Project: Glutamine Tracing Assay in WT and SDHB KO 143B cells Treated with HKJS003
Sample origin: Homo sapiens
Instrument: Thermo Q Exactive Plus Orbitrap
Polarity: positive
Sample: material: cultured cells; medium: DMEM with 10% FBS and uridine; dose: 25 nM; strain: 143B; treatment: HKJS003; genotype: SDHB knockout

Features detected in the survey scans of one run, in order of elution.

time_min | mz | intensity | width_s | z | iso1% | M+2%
2.26 | 357.088 | 4.2e5 | 9 | 1 | 19 | -
2.26 | 352.132 | 3.6e5 | 9 | - | - | -
2.26 | 400.342 | 2.8e5 | 10 | 1 | 21 | -
2.26 | 544.340 | 2.5e5 | 10 | - | - | -
2.26 | 288.290 | 1.8e5 | 19 | - | - | -
2.26 | 307.111 | 1.7e5 | 9 | - | - | -
2.26 | 123.081 | 1.3e5 | 19 | - | - | -
2.26 | 369.352 | 1.3e5 | 43 | - | - | -
2.26 | 251.185 | 1.1e5 | 7 | - | - | -
2.26 | 399.358 | 9.3e4 | 10 | - | - | -
2.26 | 454.293 | 9.2e4 | 13 | - | - | -
2.26 | 373.062 | 8.9e4 | 6 | - | - | -
2.26 | 422.339 | 8.6e4 | 7 | - | - | -
2.26 | 422.174 | 7.7e4 | 6 | - | - | -
2.26 | 536.408 | 7.5e4 | 10 | - | - | -
2.26 | 520.509 | 7.4e4 | 29 | - | - | -
2.26 | 258.279 | 4.9e4 | 9 | - | - | -
2.29 | 520.340 | 2.3e5 | 9 | - | - | -
2.29 | 510.357 | 1.9e5 | 12 | - | - | -
2.29 | 500.354 | 1.3e5 | 9 | - | - | -
2.29 | 508.341 | 9.4e4 | 13 | - | - | -
2.29 | 212.118 | 7.4e4 | 96 | - | - | -
2.29 | 130.164 | 6.8e4 | 23 | - | - | -
2.29 | 907.260 | 6.4e4 | 61 | - | - | -
2.29 | 464.387 | 6.2e4 | 9 | - | - | -
2.29 | 95.086 | 6.2e4 | 42 | - | - | -
2.29 | 432.324 | 6.1e4 | 6 | - | - | -
2.31 | 408.324 | 1.8e5 | 10 | - | - | -
2.31 | 832.240 | 1.4e5 | 32 | 1 | 82 | -
2.31 | 518.322 | 1.0e5 | 9 | - | - | -
2.31 | 761.220 | 9.7e4 | 23 | - | - | -
2.31 | 493.377 | 8.1e4 | 6 | - | - | -
2.31 | 785.652 | 5.2e4 | 23 | - | - | -
2.31 | 452.314 | 4.8e4 | 9 | - | - | -
2.31 | 150.091 | 4.2e4 | 22 | - | - | -
2.34 | 813.684 | 3.3e5 | 25 | 1 | 50 | -
2.34 | 371.327 | 3.3e5 | 9 | 1 | 26 | -
2.34 | 92.037 | 2.2e5 | 172 | - | - | -
2.34 | 759.223 | 1.9e5 | 32 | - | - | -
2.34 | 230.248 | 1.7e5 | 10 | - | - | -
